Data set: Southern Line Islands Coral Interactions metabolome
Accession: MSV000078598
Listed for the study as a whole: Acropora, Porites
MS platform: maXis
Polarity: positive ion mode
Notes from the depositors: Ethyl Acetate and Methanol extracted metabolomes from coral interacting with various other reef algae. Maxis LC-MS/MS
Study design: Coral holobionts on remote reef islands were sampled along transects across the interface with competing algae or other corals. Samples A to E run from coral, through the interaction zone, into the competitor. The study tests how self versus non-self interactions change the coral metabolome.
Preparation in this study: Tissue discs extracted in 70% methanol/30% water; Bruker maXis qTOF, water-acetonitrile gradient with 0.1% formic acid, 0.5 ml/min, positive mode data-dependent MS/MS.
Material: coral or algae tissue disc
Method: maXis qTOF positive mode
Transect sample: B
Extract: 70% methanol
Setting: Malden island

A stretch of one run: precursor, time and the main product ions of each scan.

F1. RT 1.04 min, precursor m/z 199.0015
50.011:276;
95.100:324;
96.953:76;
105.057:76;
105.090:303;
115.078:310;
116.955:269;
118.956:289;
122.977:241;
132.930:289;
134.892:145;
134.971:255;
138.990:289;
139.993:255;
140.991:510;
156.998:999;
162.983:296;
175.011:241;
177.020:317;
183.002:289;
183.067:241

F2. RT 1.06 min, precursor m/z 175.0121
96.957:172;
98.010:267;
106.986:274;
110.123:102;
116.999:204;
121.966:178;
128.989:248;
138.982:999;
139.978:344;
141.988:127;
147.991:325;
150.982:216;
156.996:535;
158.000:191;
158.999:465;
168.997:293;
175.012:713

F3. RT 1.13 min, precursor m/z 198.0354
98.980:370;
104.978:338;
114.978:306;
118.952:379;
120.979:322;
121.955:379;
122.976:637;
126.067:346;
134.972:387;
137.998:387;
138.987:306;
139.076:330;
139.983:403;
140.977:459;
148.983:306;
156.996:999;
157.014:427;
159.003:338;
163.008:330;
166.992:298;
171.008:298;
175.011:628

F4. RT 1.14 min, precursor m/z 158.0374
84.918:447;
86.089:177;
88.966:229;
97.981:614;
106.908:364;
106.984:426;
107.015:458;
115.995:447;
116.999:333;
117.992:468;
124.999:73;
130.865:364;
134.008:999;
134.973:551;
135.005:531;
136.009:437;
142.978:374;
144.113:416;
145.014:468

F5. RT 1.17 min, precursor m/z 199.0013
76.906:482;
104.980:384;
107.015:330;
115.021:401;
118.975:303;
120.983:571;
121.095:321;
122.973:410;
128.953:303;
134.105:473;
134.965:428;
138.981:999;
139.066:446;
139.986:401;
153.011:330;
154.057:401;
156.995:847;
159.006:312;
175.008:580;
176.010:518;
177.021:616;
177.060:401

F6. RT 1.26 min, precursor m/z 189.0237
98.992:473;
100.979:379;
113.012:315;
116.956:999;
117.066:147;
117.972:515;
118.089:421;
118.999:431;
120.114:463;
123.990:484;
126.980:189;
128.991:452;
130.099:221;
139.986:400;
152.974:315

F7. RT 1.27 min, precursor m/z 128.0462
83.059:98;
95.079:862;
116.956:999

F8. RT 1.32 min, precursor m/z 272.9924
107.107:406;
109.125:614;
113.025:489;
137.124:999;
140.998:531;
143.999:500;
148.023:489;
156.117:500;
164.131:427;
171.054:406;
173.975:562;
174.982:510;
188.017:552;
204.072:395;
216.990:500;
224.993:468;
228.991:406;
232.984:395;
235.005:489;
254.981:479;
258.989:448;
263.011:937

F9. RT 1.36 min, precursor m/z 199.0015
85.887:385;
97.993:403;
116.956:302;
116.999:614;
120.974:458;
128.089:330;
133.021:321;
138.094:247;
138.988:440;
139.981:339;
149.815:422;
156.996:339;
157.006:412;
157.995:504;
159.006:339;
175.010:999;
176.010:367;
178.961:266;
183.948:247;
193.023:458;
194.955:412;
195.954:330

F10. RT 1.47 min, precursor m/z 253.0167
91.075:188;
118.954:169;
154.968:158;
165.793:173;
165.923:165;
165.944:138;
176.930:158;
183.948:265;
184.151:192;
191.986:204;
198.968:158;
206.983:154;
216.982:200;
217.979:135;
218.935:146;
218.970:146;
229.759:196;
235.003:999;
236.004:184;
236.999:288;
237.171:146;
253.016:207

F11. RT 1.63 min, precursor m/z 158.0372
89.973:566;
97.979:319;
98.119:371;
99.953:412;
102.076:546;
107.015:474;
108.986:412;
111.000:391;
112.987:422;
115.994:618;
116.999:330;
117.979:309;
118.943:381;
124.998:577;
125.019:381;
126.994:381;
128.980:319;
134.973:422;
137.006:371;
142.116:319;
143.014:999;
156.008:525

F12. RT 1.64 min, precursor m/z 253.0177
115.987:264;
117.987:235;
133.943:217;
134.975:212;
138.994:270;
140.085:217;
149.165:223;
165.946:235;
168.986:212;
171.075:264;
184.968:223;
185.014:217;
196.105:259;
198.971:370;
200.966:241;
201.965:294;
205.951:223;
208.027:235;
216.982:241;
217.011:223;
234.999:999;
236.004:253

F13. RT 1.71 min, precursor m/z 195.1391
87.962:484;
94.095:285;
104.929:222;
105.094:389;
122.974:380;
128.987:309;
134.973:301;
137.020:87;
138.980:999;
156.964:79;
156.996:278;
166.999:270;
175.008:309

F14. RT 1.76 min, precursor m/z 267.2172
99.002:341;
128.975:358;
136.990:416;
137.130:441;
138.994:433;
145.030:458;
159.106:358;
172.950:416;
173.946:500;
179.039:333;
180.985:450;
190.012:350;
192.987:999;
199.993:358;
203.959:358;
203.996:458;
218.985:325;
219.073:375;
233.008:400;
234.999:375;
246.925:350;
252.970:325

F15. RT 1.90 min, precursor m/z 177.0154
56.966:171;
92.923:274;
117.001:280;
120.975:89;
122.975:240;
123.975:294;
125.025:226;
128.991:205;
134.133:240;
138.979:465;
138.998:246;
140.981:96;
148.978:280;
149.976:219;
152.977:240;
156.994:657;
157.998:280;
158.988:96;
159.006:274;
175.008:999;
177.016:329

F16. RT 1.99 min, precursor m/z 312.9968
123.891:103;
125.092:125;
127.061:257;
163.140:264;
167.118:228;
198.964:257;
214.064:323;
224.966:338;
225.092:206;
243.139:213;
257.942:279;
258.966:140;
261.951:73;
271.950:140;
273.950:309;
275.018:264;
276.968:999;
283.949:367;
294.984:345;
296.122:250;
296.978:242;
299.977:294

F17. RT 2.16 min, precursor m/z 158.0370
84.098:533;
97.979:546;
98.117:693;
106.983:546;
107.015:893;
115.993:693;
116.125:306;
117.001:999;
124.999:533;
125.037:626;
127.093:786;
128.975:360;
134.006:466;
134.968:559;
137.069:400;
138.080:852;
140.134:506;
143.019:640;
148.981:586

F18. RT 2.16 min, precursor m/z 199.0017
95.052:226;
107.012:365;
112.032:178;
117.004:168;
123.975:173;
131.995:235;
134.972:341;
134.991:168;
138.981:461;
139.144:149;
139.981:173;
140.986:312;
141.999:245;
144.953:173;
148.003:159;
151.959:159;
156.995:586;
157.993:226;
159.000:135;
162.183:211;
175.007:999;
177.023:159

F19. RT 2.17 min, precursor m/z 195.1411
107.111:425;
116.956:291;
120.979:416;
134.969:350;
136.978:441;
138.949:358;
138.979:291;
155.017:333;
156.995:999;
169.115:117;
175.016:325;
175.965:241;
192.932:200

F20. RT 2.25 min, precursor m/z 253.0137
101.959:164;
101.973:160;
112.942:262;
119.110:226;
122.971:171;
122.986:171;
134.972:208;
164.969:171;
166.989:175;
172.984:219;
173.133:171;
173.969:160;
185.968:171;
198.973:747;
199.969:197;
216.985:434;
217.978:314;
218.802:160;
218.984:222;
235.002:999;
235.998:200;
236.991:190

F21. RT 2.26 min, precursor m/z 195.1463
111.065:261;
116.956:999;
120.981:351;
136.960:261;
138.979:999;
140.995:234;
147.981:387;
156.995:603;
175.008:351;
176.007:423;
177.015:567;
182.943:225;
193.023:324

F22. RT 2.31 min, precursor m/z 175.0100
90.969:290;
96.980:207;
107.012:274;
107.033:248;
113.964:212;
117.003:445;
117.957:274;
130.037:409;
132.031:212;
133.956:217;
134.973:264;
138.983:362;
138.999:207;
139.034:233;
141.047:207;
143.014:243;
148.054:207;
148.988:212;
156.995:999;
158.998:217;
166.999:254;
175.009:471

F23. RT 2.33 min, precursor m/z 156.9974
88.969:266;
97.981:260;
98.016:224;
102.073:127;
103.954:182;
106.990:291;
110.031:224;
112.138:321;
113.983:200;
115.994:418;
117.000:539;
117.017:375;
118.988:242;
119.978:357;
120.948:363;
124.998:999;
132.029:279;
134.007:339;
137.002:218;
137.993:327;
143.015:345;
152.982:133

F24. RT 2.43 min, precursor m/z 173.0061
97.084:414;
106.984:464;
116.956:999;
117.001:787;
118.960:343;
125.028:303;
128.041:121;
130.038:494;
134.972:979;
135.971:404;
138.981:797;
152.983:827;
153.034:333;
156.996:464;
157.991:454

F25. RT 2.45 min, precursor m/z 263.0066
117.103:634;
136.953:417;
163.146:321;
165.122:313;
165.977:365;
170.984:382;
171.047:356;
172.973:417;
179.023:339;
183.126:348;
186.973:356;
196.995:313;
198.970:426;
202.965:400;
206.111:278;
216.988:295;
221.985:321;
226.973:999;
230.173:330;
235.006:434;
244.993:704;
245.988:426

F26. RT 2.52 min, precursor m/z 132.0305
110.967:192;
116.956:999;
120.946:311

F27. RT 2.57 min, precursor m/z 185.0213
98.982:371;
100.977:438;
101.969:314;
102.954:454;
104.982:322;
106.986:297;
115.999:512;
116.995:826;
117.993:388;
118.962:528;
118.993:355;
120.977:719;
127.002:371;
128.985:421;
132.996:371;
134.001:413;
141.007:322;
143.119:413;
157.004:999;
160.987:388;
169.924:339;
181.133:355

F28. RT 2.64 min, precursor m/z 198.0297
107.010:445;
114.989:402;
116.958:500;
122.949:413;
122.974:326;
123.108:380;
124.994:478;
134.968:326;
138.983:815;
139.981:348;
140.976:445;
147.012:640;
152.989:554;
156.995:999;
157.993:369;
158.998:890;
159.983:543;
163.095:565;
175.007:956;
177.012:206

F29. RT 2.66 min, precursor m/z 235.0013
104.980:414;
113.983:383;
136.948:457;
144.939:308;
150.994:468;
152.979:574;
153.002:340;
154.973:361;
157.016:457;
160.154:393;
171.062:266;
178.126:287;
180.028:287;
182.945:478;
194.991:234;
196.961:223;
198.974:287;
200.965:531;
204.121:372;
216.989:999;
219.796:255;
233.224:500

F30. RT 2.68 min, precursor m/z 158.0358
88.969:466;
89.963:150;
96.986:416;
97.981:999;
106.984:475;
114.151:316;
115.993:774;
116.956:366;
120.966:316;
125.000:816;
130.940:333;
134.004:458;
140.082:366;
148.187:308;
152.982:308
